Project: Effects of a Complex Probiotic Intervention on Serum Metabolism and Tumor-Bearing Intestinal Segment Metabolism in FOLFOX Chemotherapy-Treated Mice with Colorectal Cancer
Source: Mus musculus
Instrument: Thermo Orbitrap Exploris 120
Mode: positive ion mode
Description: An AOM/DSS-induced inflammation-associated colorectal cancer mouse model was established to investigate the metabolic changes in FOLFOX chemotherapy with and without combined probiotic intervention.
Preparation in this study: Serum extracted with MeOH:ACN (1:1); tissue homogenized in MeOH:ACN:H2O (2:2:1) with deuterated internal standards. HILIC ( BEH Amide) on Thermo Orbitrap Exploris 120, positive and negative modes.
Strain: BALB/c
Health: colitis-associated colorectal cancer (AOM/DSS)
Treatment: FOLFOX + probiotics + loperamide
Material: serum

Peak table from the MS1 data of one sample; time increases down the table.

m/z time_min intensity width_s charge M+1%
1039.075 1.39 1.2e5 14 - -
90.634 1.39 9.5e4 5 - -
440.373 1.40 1.6e5 9 - -
126.055 1.40 9.0e4 6 - -
102.128 1.41 2.6e6 49 - -
158.117 1.41 3.5e5 3 - -
908.077 1.41 1.5e5 11 - -
1090.077 1.41 1.4e5 7 - -
1069.085 1.41 1.4e5 13 - -
448.342 1.42 3.2e6 11 1 31
89.849 1.42 1.1e6 8 - -
452.373 1.42 4.8e5 10 - -
819.737 1.42 1.3e5 3 - -
1193.590 1.42 8.8e4 3 - -
89.738 1.43 2.4e6 8 - -
999.745 1.43 1.9e5 22 - -
85.028 1.43 1.8e5 58 - -
204.086 1.43 1.6e5 15 - -
494.323 1.43 1.1e5 5 - -
89.514 1.44 1.1e6 5 - -
226.082 1.44 1.1e6 6 - -
713.036 1.44 3.8e5 11 - -
686.201 1.44 2.1e5 44 - -
717.029 1.44 1.9e5 7 - -
859.668 1.44 1.7e5 13 - -
283.175 1.44 1.4e5 17 - -
87.055 1.44 1.0e5 7 - -
87.044 1.46 2.9e5 3 - -
997.082 1.46 1.8e5 13 - -
1038.075 1.46 1.6e5 17 - -
92.405 1.46 1.1e5 8 - -
84.081 1.47 3.1e5 51 - -
86.175 1.47 1.4e5 11 - -
730.733 1.47 1.3e5 4 - -
81.045 1.47 1.3e5 13 - -
90.055 1.47 1.2e5 13 - -
228.196 1.47 1.0e5 9 - -
831.637 1.48 2.7e6 13 1 58
90.410 1.48 1.5e6 4 - -
90.186 1.48 8.5e5 4 - -
860.673 1.48 1.6e5 9 - -
773.558 1.48 1.2e5 7 - -
169.061 1.48 9.6e4 4 - -
414.358 1.49 6.0e5 9 - -
89.401 1.49 2.1e5 11 - -
102.128 1.50 3.0e6 3 - -
830.623 1.50 6.7e5 13 - -
821.653 1.50 4.2e5 31 1 63
89.290 1.50 4.0e5 11 - -
839.699 1.50 3.5e5 15 1 66
1113.089 1.50 1.3e5 5 - -
832.589 1.50 1.1e5 5 - -
759.223 1.50 1.0e5 8 - -
313.545 1.50 1.0e5 6 - -
78.399 1.51 9.9e5 3 - -
89.625 1.51 9.0e5 6 - -
446.326 1.51 3.1e5 11 1 41
801.589 1.51 2.6e5 9 - -
806.525 1.51 1.3e5 7 - -
88.064 1.51 9.1e4 3 - -
342.030 1.51 8.7e4 5 - -
90.521 1.52 1.5e6 4 - -
116.045 1.52 1.2e6 5 - -
819.638 1.52 4.2e5 13 - -
176.078 1.52 3.0e5 6 - -
203.015 1.52 2.4e5 5 - -
181.033 1.52 1.7e5 5 - -
870.591 1.52 1.7e5 3 - -
415.361 1.52 1.7e5 9 - -
92.852 1.52 1.4e5 11 - -
999.081 1.52 1.3e5 5 - -
90.410 1.53 3.0e6 3 - -
779.605 1.53 1.7e6 13 - -
92.629 1.53 2.2e5 13 - -
792.610 1.53 1.7e5 11 - -
825.589 1.53 1.5e5 11 - -
536.164 1.53 1.4e5 9 - -
92.740 1.53 1.3e5 9 - -
747.635 1.53 1.2e5 7 - -
89.849 1.54 2.2e6 10 - -
166.072 1.54 1.8e6 6 1 7
829.619 1.54 1.3e6 12 - -
90.297 1.54 1.1e6 5 - -
827.603 1.54 5.8e5 13 1 63
412.342 1.54 3.0e5 9 - -
823.665 1.54 1.8e5 31 - -
980.583 1.54 1.1e5 11 - -
285.036 1.54 9.1e4 9 - -
89.514 1.55 2.0e6 9 - -
827.702 1.55 7.0e5 9 - -
116.107 1.55 5.1e5 3 - -
825.684 1.55 4.7e5 9 1 57
735.627 1.55 4.0e5 10 - -
820.639 1.55 3.5e5 9 - -
843.576 1.55 2.4e5 11 - -
808.719 1.55 2.0e5 11 - -
802.594 1.55 1.5e5 9 - -
1114.088 1.55 1.3e5 9 - -
996.412 1.55 1.3e5 5 - -
719.016 1.55 1.1e5 9 - -
313.139 1.55 1.1e5 3 - -
78.399 1.57 2.5e6 3 - -
422.326 1.57 6.1e5 9 1 33
793.621 1.57 6.1e5 10 1 57
851.638 1.57 4.3e5 8 1 50
845.593 1.57 4.1e5 12 1 62
997.747 1.57 1.7e5 9 - -
471.557 1.57 1.6e5 10 - -
780.610 1.58 9.3e5 12 - -
271.092 1.58 5.4e5 6 - -
791.604 1.58 3.6e5 9 - -
1039.074 1.58 1.6e5 5 - -
1070.415 1.58 1.3e5 3 - -
803.689 1.58 1.2e5 4 - -
90.633 1.59 5.3e5 9 - -
828.706 1.59 4.2e5 9 - -
812.572 1.59 2.2e5 8 - -
795.631 1.59 2.2e5 10 - -
90.186 1.60 3.0e6 9 - -
90.521 1.60 2.2e6 5 - -
90.297 1.60 1.5e6 6 - -
133.072 1.60 4.5e5 5 - -
849.624 1.60 2.7e5 8 - -
88.964 1.60 1.9e5 9 - -
203.423 1.60 1.1e5 5 - -
78.511 1.61 1.5e6 5 - -
789.674 1.61 4.2e5 11 - -
88.852 1.61 3.8e5 11 - -
89.962 1.61 3.1e5 7 - -
114.055 1.61 2.3e5 15 - -
666.055 1.61 1.2e5 4 - -
908.744 1.61 1.1e5 6 - -
81.066 1.62 1.1e6 3 - -
87.295 1.62 1.1e6 11 - -
78.175 1.62 1.0e6 3 - -
720.608 1.62 2.9e5 9 - -
384.311 1.62 2.0e5 5 - -
712.569 1.62 1.8e5 5 - -
820.071 1.62 1.4e5 7 - -
102.128 1.63 3.1e6 11 - -
394.295 1.63 1.1e6 9 1 34
705.653 1.63 4.1e5 5 - -
78.622 1.63 3.5e5 9 - -
386.326 1.63 3.1e5 7 - -
709.602 1.63 2.2e5 7 - -
706.675 1.63 2.1e5 3 - -
130.086 1.63 1.6e5 25 - -
998.413 1.63 1.6e5 6 - -
850.627 1.63 1.6e5 8 - -
396.310 1.64 2.0e6 8 - -
464.386 1.64 3.3e5 8 - -
86.847 1.64 1.8e5 7 - -
365.550 1.64 1.6e5 4 - -
981.410 1.64 1.4e5 4 - -
78.287 1.65 1.2e6 3 - -
130.065 1.65 4.7e5 5 - -
128.070 1.65 4.6e5 10 - -
443.057 1.65 1.6e5 8 - -
1087.417 1.65 1.3e5 7 - -
240.071 1.68 7.3e5 2 - -
126.022 1.68 7.2e5 2 - -
78.511 1.69 1.3e6 3 - -
80.842 1.69 9.4e5 3 - -
87.071 1.69 8.0e5 7 - -
118.032 1.69 6.7e5 19 - -
100.039 1.69 6.6e5 27 - -
81.178 1.70 3.1e6 4 - -
771.638 1.70 3.0e6 3 1 51
769.560 1.70 2.8e6 5 1 39
751.574 1.70 2.4e6 3 1 42
767.543 1.70 1.9e6 3 - -
797.652 1.70 1.7e6 11 1 57
84.181 1.70 1.6e6 3 - -
829.677 1.70 1.4e6 3 - -
773.651 1.70 1.2e6 6 1 62
81.513 1.70 9.8e5 3 - -
358.295 1.70 9.2e5 7 - -
803.663 1.70 8.7e5 3 - -
83.957 1.70 7.7e5 3 - -
166.072 1.70 7.1e5 3 - -
84.292 1.70 6.5e5 3 - -
741.591 1.70 6.1e5 3 - -
84.068 1.70 4.6e5 2 - -
144.065 1.70 3.8e5 9 - -
82.847 1.70 3.0e5 3 - -
78.284 1.71 2.2e6 6 - -
536.405 1.71 1.5e6 5 - -
298.114 1.71 1.4e6 3 - -
78.171 1.71 1.3e6 5 - -
810.600 1.71 1.2e6 13 - -
392.279 1.71 1.1e6 5 - -
80.618 1.71 1.1e6 3 - -
81.064 1.71 1.0e6 3 - -
812.628 1.71 5.9e5 3 - -
79.844 1.71 5.3e5 5 - -
76.618 1.72 3.3e6 3 - -
743.534 1.72 3.3e6 7 - -
1065.851 1.72 2.8e6 7 2 128
78.397 1.72 1.9e6 5 - -
1079.861 1.72 1.5e6 3 - -
736.566 1.72 8.9e5 3 - -
175.896 1.73 1.6e6 7 - -
79.733 1.73 1.5e6 5 - -
1074.833 1.74 1.9e6 5 - -
703.083 1.74 1.7e6 6 - -
713.557 1.74 7.4e5 8 - -
1073.834 1.75 2.3e6 6 2 110
78.510 1.75 2.2e6 6 - -
176.019 1.75 2.0e6 6 - -
371.264 1.75 1.7e6 6 - -
721.542 1.75 1.5e6 3 2 58
356.279 1.75 9.0e5 7 - -
1085.329 1.75 8.9e5 5 - -
391.777 1.75 7.2e5 6 - -
1064.843 1.75 6.8e5 5 2 171
176.146 1.75 6.6e5 8 - -
80.729 1.75 6.0e5 8 - -
726.527 1.75 3.8e5 5 - -
302.214 1.76 2.9e6 5 - -
714.563 1.76 2.2e6 7 - -
77.950 1.76 2.1e6 6 - -
80.618 1.76 1.3e6 5 - -
182.048 1.76 1.3e6 4 - -
572.371 1.76 1.2e6 6 - -
699.539 1.76 1.0e6 9 - -
807.570 1.76 8.2e5 11 - -
226.159 1.76 5.2e5 11 - -
75.061 1.77 2.1e6 3 - -
739.511 1.77 2.0e6 8 1 48
744.534 1.77 1.3e6 8 - -
75.172 1.77 8.8e5 3 - -
636.498 1.77 8.7e5 6 - -
76.841 1.77 7.6e5 4 - -
175.891 1.77 7.3e5 6 - -
569.313 1.77 7.3e5 5 - -
174.102 1.77 6.4e5 5 - -
176.142 1.77 5.2e5 3 - -
508.375 1.79 3.3e6 6 1 27
76.730 1.79 3.1e6 7 - -
724.548 1.79 1.5e6 8 - -
687.542 1.79 1.5e6 8 1 50
622.477 1.79 1.3e6 7 - -
711.543 1.80 2.2e6 5 1 43
634.482 1.80 1.5e6 5 - -
1111.672 1.80 1.3e6 3 - -
727.515 1.80 1.2e6 5 - -
976.742 1.80 1.1e6 3 - -
1135.667 1.80 9.3e5 4 - -
984.734 1.80 8.0e5 3 - -
371.766 1.80 7.9e5 7 - -
283.172 1.80 6.0e5 3 - -
75.061 1.81 2.9e6 3 - -
102.128 1.81 2.9e6 9 - -
673.527 1.81 2.3e6 5 1 47
247.107 1.81 1.3e6 3 - -
632.946 1.81 1.1e6 3 2 79
782.567 1.81 7.8e5 5 - -
621.494 1.81 7.6e5 4 - -
151.032 1.81 7.0e5 3 - -
816.702 1.81 6.6e5 3 - -
100.039 1.81 5.3e5 6 - -
342.264 1.82 2.8e6 4 1 21
566.322 1.82 2.7e6 4 - -
1131.827 1.82 2.2e6 3 1 53
525.321 1.82 1.8e6 3 - -
504.344 1.82 1.0e6 3 - -
697.523 1.82 9.6e5 5 - -
165.051 1.82 9.3e5 7 - -
83.060 1.82 6.9e5 7 - -
328.247 1.82 6.6e5 6 - -
610.182 1.82 5.4e5 4 - -
114.066 1.82 4.8e5 7 - -
831.693 1.83 3.1e6 5 1 54
560.312 1.83 2.7e6 4 1 28
1003.709 1.83 2.6e6 3 1 53
647.511 1.83 2.4e6 5 1 47
1103.796 1.83 2.2e6 3 1 63
116.415 1.83 2.1e6 4 - -
661.527 1.83 1.9e6 5 1 46
502.327 1.83 1.2e6 4 - -
604.433 1.83 9.7e5 4 - -
1129.812 1.83 9.3e5 3 - -
158.012 1.83 8.7e5 7 - -
1127.797 1.83 8.1e5 3 - -
1001.691 1.83 8.0e5 3 - -
108.055 1.83 7.8e5 8 - -
784.584 1.83 7.1e5 7 - -
811.604 1.83 5.1e5 4 - -
1199.910 1.83 4.5e5 3 - -
492.343 1.83 4.4e5 3 - -
85.076 1.83 4.1e5 5 - -
464.335 1.83 3.4e5 3 - -
829.678 1.84 3.3e6 7 1 66
1049.657 1.84 2.4e6 5 1 55
989.694 1.84 1.7e6 3 - -
827.662 1.84 1.3e6 5 - -
115.967 1.84 1.2e6 3 - -
1101.780 1.84 1.2e6 3 1 61
999.679 1.84 1.1e6 3 - -
592.433 1.84 9.6e5 5 - -
1099.766 1.84 8.6e5 3 - -
130.086 1.84 5.8e5 3 - -
173.071 1.84 5.4e5 7 - -
142.035 1.84 3.9e5 7 - -
122.081 1.84 3.4e5 4 - -
1029.685 1.85 2.0e6 3 1 62
199.001 1.85 1.3e6 12 - -
752.463 1.85 1.2e6 5 - -
600.400 1.85 1.2e6 4 - -
749.444 1.85 1.0e6 3 - -
976.680 1.85 1.0e6 3 - -
817.677 1.85 8.4e5 4 - -
532.337 1.85 8.0e5 3 - -
1007.695 1.85 7.7e5 3 - -
1057.653 1.85 7.2e5 4 - -
602.415 1.85 6.6e5 3 - -
548.311 1.85 5.2e5 3 - -
488.312 1.85 4.9e5 3 - -
274.274 1.85 3.5e5 5 - -
961.661 1.86 3.2e6 3 1 61
455.187 1.86 2.9e6 3 - -
140.002 1.86 2.7e6 8 - -
747.430 1.86 2.7e6 3 1 40
112.853 1.86 2.3e6 3 - -
508.340 1.86 1.6e6 5 - -
228.098 1.86 1.4e6 3 - -
112.964 1.86 1.2e6 3 - -
1037.656 1.86 1.2e6 3 1 98
1045.628 1.86 1.2e6 3 1 90
985.661 1.86 9.9e5 3 1 61
598.387 1.86 9.8e5 3 - -
803.661 1.86 9.2e5 5 - -
1029.625 1.86 9.1e5 3 - -
548.275 1.86 5.7e5 3 - -
219.076 1.86 4.6e5 7 - -
997.624 1.87 2.6e6 3 - -
497.390 1.87 2.5e6 3 - -
110.298 1.87 2.2e6 3 - -
1013.653 1.87 2.2e6 3 - -
977.655 1.87 1.9e6 3 - -
125.071 1.87 1.5e6 8 - -
181.028 1.87 1.2e6 7 - -
184.077 1.87 1.0e6 5 - -
124.086 1.87 9.5e5 3 - -
1077.689 1.87 9.3e5 5 - -
594.307 1.87 9.2e5 3 - -
747.600 1.87 9.1e5 3 - -
596.371 1.87 7.8e5 3 - -
110.409 1.87 6.3e5 3 - -
199.999 1.87 6.2e5 3 - -
1061.662 1.87 6.2e5 5 - -
619.480 1.87 6.0e5 3 - -
90.091 1.87 5.6e5 7 - -
478.328 1.88 3.2e6 5 1 33
592.470 1.88 2.5e6 4 1 44
1119.730 1.88 2.0e6 3 - -
1057.718 1.88 1.9e6 3 - -
560.369 1.88 1.8e6 3 - -
745.586 1.88 1.8e6 4 - -
1093.626 1.88 1.4e6 2 - -
118.298 1.88 1.2e6 3 - -
1051.666 1.88 1.2e6 4 - -
576.400 1.88 7.7e5 3 - -
341.304 1.88 7.5e5 3 - -
142.086 1.88 7.0e5 3 - -
462.298 1.88 6.9e5 3 - -
751.462 1.90 2.9e6 3 - -
480.307 1.90 2.4e6 3 - -
1025.655 1.90 1.5e6 4 1 46
274.183 1.90 1.1e6 3 - -
128.082 1.90 5.8e5 6 - -
582.294 1.91 3.0e6 3 - -
121.301 1.91 2.7e6 3 - -
622.338 1.91 2.1e6 2 - -
382.259 1.91 6.3e5 3 - -
116.639 1.92 3.3e6 3 - -
1059.730 1.92 2.9e6 3 - -
564.440 1.92 2.8e6 3 - -
478.291 1.92 2.3e6 4 - -
118.634 1.92 1.8e6 3 - -
1058.722 1.92 8.9e5 5 - -
582.425 1.93 2.2e6 3 - -
131.094 1.93 2.1e6 4 - -
314.232 1.93 2.0e6 3 - -
131.218 1.93 1.8e6 3 - -
316.248 1.93 1.7e6 3 - -
705.554 1.93 1.4e6 4 - -
560.312 1.94 3.2e6 4 1 30
909.548 1.94 2.2e6 3 - -
100.622 1.94 2.0e6 3 - -
116.079 1.95 2.2e6 2 - -
113.077 1.96 2.1e6 3 - -
1037.655 1.97 1.5e6 3 - -
601.516 1.98 2.7e6 3 - -
124.086 1.98 2.6e6 4 - -
442.351 1.98 2.4e6 4 - -
104.107 1.98 2.1e6 7 - -
1045.626 1.98 2.1e6 3 - -
594.307 1.98 1.6e6 3 - -
861.548 1.98 1.6e6 4 - -
